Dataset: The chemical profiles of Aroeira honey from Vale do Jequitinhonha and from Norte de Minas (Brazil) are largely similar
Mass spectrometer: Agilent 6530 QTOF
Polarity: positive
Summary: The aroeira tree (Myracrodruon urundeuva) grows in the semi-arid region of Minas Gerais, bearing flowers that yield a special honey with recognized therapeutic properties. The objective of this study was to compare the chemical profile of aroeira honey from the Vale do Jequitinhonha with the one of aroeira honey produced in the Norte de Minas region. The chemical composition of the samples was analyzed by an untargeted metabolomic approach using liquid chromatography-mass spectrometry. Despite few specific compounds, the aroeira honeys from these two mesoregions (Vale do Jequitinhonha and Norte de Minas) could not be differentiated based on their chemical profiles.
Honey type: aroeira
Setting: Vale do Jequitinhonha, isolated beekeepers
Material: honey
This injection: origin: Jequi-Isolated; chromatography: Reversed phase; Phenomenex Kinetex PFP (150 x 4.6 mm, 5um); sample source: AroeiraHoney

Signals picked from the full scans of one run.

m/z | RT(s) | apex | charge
158.117 | 202 | 9.5e2 | -
289.090 | 202 | 8.7e2 | -
146.059 | 202 | 8.3e2 | -
476.138 | 203 | 3.0e3 | -
460.157 | 203 | 2.9e3 | -
192.066 | 203 | 2.9e3 | -
330.055 | 203 | 1.9e3 | -
317.087 | 203 | 1.8e3 | -
398.153 | 203 | 1.6e3 | -
349.107 | 203 | 1.5e3 | -
315.155 | 203 | 1.4e3 | -
382.000 | 203 | 1.2e3 | -
555.154 | 203 | 1.2e3 | -
273.106 | 203 | 1.0e3 | -
361.111 | 203 | 1.0e3 | -
154.051 | 203 | 9.6e2 | -
102.128 | 203 | 1.5e3 | -
158.154 | 203 | 1.0e3 | -
234.091 | 203 | 8.3e2 | -
382.147 | 204 | 1.7e3 | -
231.082 | 204 | 8.4e2 | -
345.057 | 204 | 8.3e2 | -
111.046 | 204 | 1.3e3 | -
127.072 | 204 | 1.0e3 | -
309.124 | 204 | 1.0e3 | -
216.942 | 205 | 8.8e2 | -
419.317 | 205 | 8.2e2 | -
122.967 | 205 | 2.1e3 | -
109.944 | 205 | 2.0e3 | -
158.998 | 205 | 1.3e3 | -
122.096 | 206 | 2.2e3 | -
244.942 | 206 | 1.7e3 | -
123.116 | 206 | 1.0e3 | -
141.958 | 206 | 9.7e2 | -
329.173 | 206 | 2.0e3 | -
279.160 | 206 | 1.7e3 | -
104.009 | 206 | 1.4e3 | -
125.927 | 206 | 1.2e3 | -
142.948 | 206 | 8.3e2 | -
234.149 | 207 | 1.5e3 | -
315.158 | 207 | 1.5e3 | -
174.127 | 207 | 8.7e2 | -
137.963 | 207 | 1.4e3 | -
250.885 | 207 | 8.6e2 | -
167.031 | 208 | 1.3e3 | -
297.242 | 208 | 1.3e3 | -
250.085 | 208 | 9.9e2 | -
136.063 | 208 | 9.3e2 | -
273.184 | 208 | 9.3e2 | -
188.878 | 208 | 9.1e2 | -
144.981 | 208 | 8.4e2 | -
134.060 | 208 | 1.5e3 | -
116.930 | 208 | 1.3e3 | -
216.978 | 208 | 1.0e3 | -
318.128 | 208 | 1.0e3 | -
150.112 | 208 | 9.1e2 | -
154.973 | 209 | 8.6e2 | -
311.137 | 209 | 8.4e2 | -
112.998 | 210 | 1.2e3 | -
219.048 | 210 | 1.0e3 | -
114.064 | 210 | 9.7e2 | -
123.056 | 210 | 9.4e2 | -
156.934 | 210 | 8.5e2 | -
126.968 | 211 | 1.1e3 | -
233.135 | 211 | 9.7e2 | -
125.023 | 211 | 9.1e2 | -
122.055 | 211 | 8.9e2 | -
297.238 | 211 | 1.5e3 | -
124.964 | 211 | 8.4e2 | -
167.035 | 212 | 1.1e3 | -
114.948 | 212 | 9.7e2 | -
174.989 | 212 | 9.0e2 | -
217.108 | 212 | 8.8e2 | -
366.108 | 213 | 1.2e3 | -
158.996 | 213 | 1.1e3 | -
146.083 | 213 | 9.5e2 | -
245.074 | 213 | 8.4e2 | -
160.113 | 213 | 8.3e2 | -
316.991 | 213 | 1.3e3 | -
115.039 | 213 | 1.2e3 | -
445.796 | 213 | 1.1e3 | -
180.975 | 214 | 1.1e3 | -
218.930 | 214 | 8.6e2 | -
134.941 | 215 | 8.7e2 | -
391.285 | 215 | 2.1e3 | -
161.060 | 215 | 1.3e3 | -
204.054 | 215 | 8.6e2 | -
234.147 | 216 | 1.5e3 | -
124.961 | 216 | 8.6e2 | -
142.945 | 216 | 8.9e2 | -
135.045 | 216 | 8.3e2 | -
265.024 | 217 | 1.6e3 | -
110.070 | 217 | 1.6e3 | -
126.949 | 217 | 1.1e3 | -
271.263 | 217 | 9.7e2 | -
381.095 | 217 | 9.3e2 | -
124.897 | 217 | 8.8e2 | -
116.933 | 218 | 9.7e2 | -
254.996 | 218 | 9.3e2 | -
234.908 | 218 | 8.4e2 | -
